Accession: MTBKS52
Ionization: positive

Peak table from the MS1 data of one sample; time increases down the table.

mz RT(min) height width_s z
149.028 10.66 5.1e0 4 -
116.976 10.66 3.0e0 4 -
141.965 10.67 4.3e1 12 -
521.666 10.67 4.1e0 3 -
101.008 10.68 6.1e0 7 -
161.978 10.68 3.0e0 4 -
114.970 10.69 9.9e0 5 -
130.971 10.70 4.1e1 3 -
521.275 10.70 1.6e1 5 -
102.028 10.70 7.1e0 6 -
114.076 10.70 5.4e0 3 -
184.985 10.71 1.9e1 3 -
130.014 10.71 5.1e0 4 -
275.208 10.71 4.1e0 5 -
677.333 10.71 3.0e0 5 -
113.019 10.71 1.5e1 6 -
171.995 10.71 8.1e0 7 -
110.523 10.71 6.1e0 6 -
261.226 10.72 1.5e1 3 -
112.959 10.72 1.3e1 4 -
247.951 10.72 3.0e0 4 -
169.980 10.73 1.1e1 6 -
101.507 10.73 5.1e0 3 -
146.983 10.73 4.1e0 4 -
112.409 10.73 4.1e0 4 -
112.520 10.74 1.2e1 6 -
126.959 10.74 6.2e0 6 -
699.361 10.76 2.3e1 2 -
101.066 10.76 6.1e0 7 -
468.302 10.76 5.1e0 5 -
125.973 10.77 5.1e0 3 -
188.965 10.77 3.0e0 3 -
335.263 10.77 1.5e1 8 -
115.966 10.78 1.8e1 8 -
677.376 10.78 6.1e0 4 -
117.938 10.79 6.1e0 4 -
577.274 10.80 2.6e1 7 -
169.977 10.80 9.1e0 6 -
617.246 10.80 7.1e0 6 -
140.995 10.81 1.6e1 6 -
109.024 10.82 5.1e0 5 -
121.103 10.82 4.1e0 2 -
595.298 10.82 1.7e1 5 -
412.203 10.82 5.1e0 4 -
101.011 10.82 5.1e0 3 -
158.009 10.83 1.6e1 4 -
112.519 10.84 1.1e1 5 -
141.962 10.85 4.0e1 4 -
144.984 10.85 9.1e0 5 -
114.073 10.85 4.1e0 8 -
143.051 10.85 4.1e0 3 -
186.959 10.86 4.1e1 4 -
130.968 10.86 3.1e1 27 -
101.071 10.86 1.3e1 8 -
156.989 10.86 1.1e1 5 -
155.973 10.86 4.1e0 3 -
139.989 10.87 3.2e1 13 -
113.016 10.87 1.8e1 9 -
102.135 10.87 4.1e0 3 -
110.019 10.88 3.8e1 97 -
278.228 10.88 3.0e1 5 -
126.956 10.88 5.1e0 7 -
110.521 10.90 5.9e0 6 -
159.965 10.91 1.2e1 4 -
144.990 10.91 4.6e0 6 -
306.898 10.92 3.0e0 4 -
331.144 10.93 6.1e0 7 -
527.250 10.93 1.1e1 5 -
470.256 10.94 3.0e0 4 -
143.960 10.95 2.4e1 11 -
487.244 10.95 2.2e1 3 -
111.985 10.95 1.6e1 3 -
489.256 10.95 3.0e0 4 -
186.958 10.96 3.8e1 7 -
113.020 10.96 1.3e1 7 -
282.915 10.96 4.1e0 3 -
184.987 10.97 3.2e1 13 -
154.993 10.98 1.3e1 6 -
258.888 10.98 1.3e1 2 -
156.960 10.99 9.1e0 4 -
112.090 10.99 3.0e0 4 -
112.956 11.00 7.1e0 5 -
241.887 11.01 2.3e1 5 1
578.279 11.02 1.0e1 4 -
114.013 11.02 6.1e0 5 -
487.238 11.03 2.7e1 4 -
110.519 11.03 5.1e0 5 -
111.982 11.04 1.6e1 10 -
115.965 11.04 2.8e1 6 -
144.981 11.04 9.3e0 4 -
139.990 11.05 3.1e1 4 -
111.523 11.05 2.2e1 5 -
505.262 11.06 3.2e1 5 -
184.985 11.06 2.9e1 8 -
158.005 11.06 1.3e1 6 -
112.963 11.07 7.4e0 6 -
101.073 11.07 5.9e0 3 -
102.095 11.07 4.0e0 6 -
479.306 11.08 2.7e1 4 -
182.982 11.08 1.7e1 7 -
137.971 11.09 9.1e0 5 -
102.036 11.09 6.4e0 4 -
100.509 11.10 3.4e1 30 -
112.516 11.10 1.8e1 4 -
353.272 11.10 5.1e0 5 -
480.469 11.11 3.0e0 4 -
115.968 11.12 2.2e1 8 -
334.252 11.12 1.9e1 2 -
153.956 11.12 6.1e0 5 -
113.013 11.13 1.8e1 9 -
165.985 11.13 9.5e0 4 -
139.990 11.14 3.6e1 19 -
128.954 11.14 2.9e1 15 -
453.250 11.14 3.0e0 5 -
366.377 11.15 1.0e1 7 -
188.977 11.15 3.0e0 5 -
143.965 11.16 2.3e1 9 -
479.305 11.17 2.2e1 4 -
140.996 11.17 1.9e1 5 -
101.509 11.17 7.1e0 5 -
595.289 11.17 5.1e0 4 -
124.961 11.17 4.1e0 9 -
335.265 11.18 8.5e0 4 -
638.216 11.18 3.0e0 5 -
188.977 11.18 3.0e0 5 -
100.512 11.20 3.1e1 4 -
111.521 11.20 2.7e1 30 -
130.967 11.20 2.6e1 6 -
100.014 11.20 9.9e0 4 -
497.304 11.21 1.8e1 7 -
154.993 11.23 2.1e1 5 -
288.629 11.23 7.0e0 7 -
523.301 11.25 1.7e1 3 -
561.271 11.25 8.1e0 5 -
109.516 11.25 5.1e0 5 -
259.213 11.26 1.6e1 6 -
112.521 11.26 1.1e1 4 -
100.010 11.26 1.1e1 5 -
141.960 11.26 3.4e1 4 -
113.019 11.26 1.3e1 8 -
101.067 11.26 1.1e1 11 -
117.959 11.26 9.1e0 4 -
546.368 11.26 5.1e0 6 -
527.236 11.27 3.3e1 3 -
261.224 11.27 1.3e1 3 -
1009.501 11.27 8.1e0 4 -
529.247 11.27 7.1e0 5 -
184.986 11.28 2.7e1 7 -
110.518 11.28 8.1e0 3 -
101.013 11.29 5.1e0 3 -
158.006 11.30 2.0e1 3 -
336.271 11.31 2.1e1 6 -
114.972 11.31 9.1e0 4 -
983.558 11.31 7.1e0 5 -
145.927 11.31 7.1e0 7 -
577.238 11.31 4.1e0 5 -
527.244 11.31 3.6e1 3 -
561.178 11.31 2.4e1 7 -
559.181 11.31 2.1e1 5 -
140.995 11.31 1.6e1 5 -
507.275 11.32 3.0e1 4 -
128.951 11.32 2.8e1 2 -
337.282 11.32 1.5e1 5 -
560.171 11.32 9.1e0 4 -
143.961 11.33 2.7e1 7 -
153.984 11.33 9.1e0 4 -
115.966 11.35 2.3e1 22 -
138.974 11.35 6.1e0 5 -
602.257 11.35 5.1e0 4 -
443.183 11.36 1.1e1 3 -
639.199 11.36 7.1e0 5 -
412.215 11.37 1.6e1 7 -
100.013 11.37 8.9e0 9 -
293.213 11.37 8.1e0 4 -
102.010 11.37 4.0e0 5 -
542.352 11.38 8.0e0 5 -
575.213 11.38 4.1e0 5 -
523.536 11.38 3.0e0 5 -
580.299 11.39 3.1e1 4 -
560.189 11.39 1.5e1 4 -
354.293 11.39 9.1e0 4 -
488.249 11.40 4.0e1 6 -
141.960 11.40 3.4e1 4 -
452.237 11.41 3.2e1 4 -
507.276 11.41 1.9e1 7 -
159.965 11.41 1.1e1 9 -
638.212 11.41 6.1e0 4 -
140.997 11.42 1.8e1 10 -
601.261 11.42 1.5e1 5 -
479.982 11.42 5.1e0 3 -
596.309 11.42 1.1e1 5 -
561.271 11.43 1.8e1 8 -
182.962 11.43 1.5e1 4 -
289.639 11.43 7.1e0 7 -
633.195 11.44 2.6e1 7 -
515.336 11.44 1.1e1 8 -
139.994 11.45 2.5e1 5 -
619.252 11.45 1.6e1 3 -
532.350 11.46 4.1e1 6 -
337.273 11.46 2.8e1 4 -
